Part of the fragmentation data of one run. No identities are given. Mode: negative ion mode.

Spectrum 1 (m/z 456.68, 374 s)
mass=126.90, height=100
mass=252.75, height=72

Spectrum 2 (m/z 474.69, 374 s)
mass=126.90, height=100

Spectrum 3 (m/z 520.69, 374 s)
mass=126.90, height=46
mass=252.83, height=57
mass=364.73, height=54
mass=366.73, height=100

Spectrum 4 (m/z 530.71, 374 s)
mass=126.91, height=90
mass=172.84, height=34
mass=218.91, height=50
mass=250.84, height=100
mass=281.80, height=63
mass=296.83, height=67
mass=298.82, height=79
mass=362.73, height=54
mass=364.73, height=70
mass=456.67, height=38

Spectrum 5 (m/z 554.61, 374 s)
mass=126.90, height=100
mass=364.73, height=72
mass=366.73, height=51
mass=460.67, height=57

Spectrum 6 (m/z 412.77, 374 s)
mass=126.91, height=100

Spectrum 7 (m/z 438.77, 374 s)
mass=334.90, height=100

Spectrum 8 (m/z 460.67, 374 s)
mass=160.84, height=97
mass=203.06, height=61
mass=279.07, height=100
mass=338.06, height=58
mass=341.07, height=76
mass=372.77, height=76
mass=380.14, height=52

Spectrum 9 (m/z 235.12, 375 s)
mass=177.09, height=97
mass=235.12, height=100

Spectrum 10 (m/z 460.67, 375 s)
mass=126.91, height=100
mass=284.97, height=77

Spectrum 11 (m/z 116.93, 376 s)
mass=116.93, height=100

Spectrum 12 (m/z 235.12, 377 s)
mass=177.09, height=100
mass=235.13, height=30

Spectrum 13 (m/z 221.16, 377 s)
mass=221.15, height=100

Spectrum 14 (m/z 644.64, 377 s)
mass=120.99, height=23
mass=126.91, height=100
mass=314.82, height=22
mass=412.72, height=28
mass=414.72, height=37

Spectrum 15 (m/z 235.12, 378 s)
mass=177.09, height=79
mass=235.12, height=100

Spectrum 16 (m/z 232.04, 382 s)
mass=156.01, height=24
mass=168.08, height=100
mass=232.04, height=89

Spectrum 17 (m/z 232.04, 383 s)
mass=155.00, height=19
mass=168.08, height=63
mass=169.09, height=16
mass=232.04, height=100

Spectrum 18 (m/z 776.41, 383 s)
mass=126.91, height=100
mass=214.90, height=41
mass=216.90, height=47
mass=400.73, height=33
mass=410.74, height=43
mass=426.73, height=34
mass=461.66, height=32
mass=598.57, height=27
mass=774.42, height=40
mass=776.40, height=88

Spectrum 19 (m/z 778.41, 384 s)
mass=126.91, height=77
mass=214.90, height=32
mass=216.90, height=45
mass=238.75, height=39
mass=294.89, height=28
mass=479.65, height=37
mass=525.65, height=28
mass=762.40, height=27
mass=776.41, height=37
mass=778.40, height=100

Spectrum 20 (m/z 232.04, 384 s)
mass=168.08, height=40
mass=169.09, height=25
mass=232.05, height=100

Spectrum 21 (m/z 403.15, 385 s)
mass=126.91, height=36
mass=160.84, height=19
mass=324.90, height=26
mass=326.91, height=100

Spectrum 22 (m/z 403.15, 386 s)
mass=126.91, height=74
mass=324.88, height=34
mass=324.90, height=78
mass=326.91, height=100

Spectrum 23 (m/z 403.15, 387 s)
mass=126.91, height=81
mass=324.91, height=71
mass=326.91, height=100

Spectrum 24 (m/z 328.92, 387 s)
mass=174.84, height=100

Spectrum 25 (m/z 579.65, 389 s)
mass=126.91, height=100
mass=163.04, height=63
mass=397.10, height=54

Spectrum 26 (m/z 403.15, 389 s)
mass=126.90, height=100
mass=324.91, height=55
mass=326.91, height=64
mass=326.92, height=51

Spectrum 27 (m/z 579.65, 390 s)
mass=126.91, height=100
mass=204.89, height=43

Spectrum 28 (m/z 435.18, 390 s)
mass=152.07, height=25
mass=223.09, height=17
mass=224.09, height=15
mass=281.09, height=16
mass=339.10, height=15
mass=360.15, height=12
mass=371.13, height=62
mass=372.13, height=21
mass=403.15, height=100
mass=404.15, height=24

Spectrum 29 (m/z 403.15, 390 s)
mass=126.91, height=100
mass=324.91, height=46
mass=326.92, height=39

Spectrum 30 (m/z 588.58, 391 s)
mass=126.91, height=100
mass=227.33, height=15
mass=402.74, height=28
mass=426.74, height=20
mass=427.76, height=17
mass=428.75, height=35
mass=430.75, height=16
mass=506.67, height=28
mass=588.58, height=25

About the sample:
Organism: Asparagopsis taxiformis
MS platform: Bruker timsTOF
Run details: time: Fall; material: gametophyte thalli; sampling year: 2022; fractiontype: F'; sample source: sample
Data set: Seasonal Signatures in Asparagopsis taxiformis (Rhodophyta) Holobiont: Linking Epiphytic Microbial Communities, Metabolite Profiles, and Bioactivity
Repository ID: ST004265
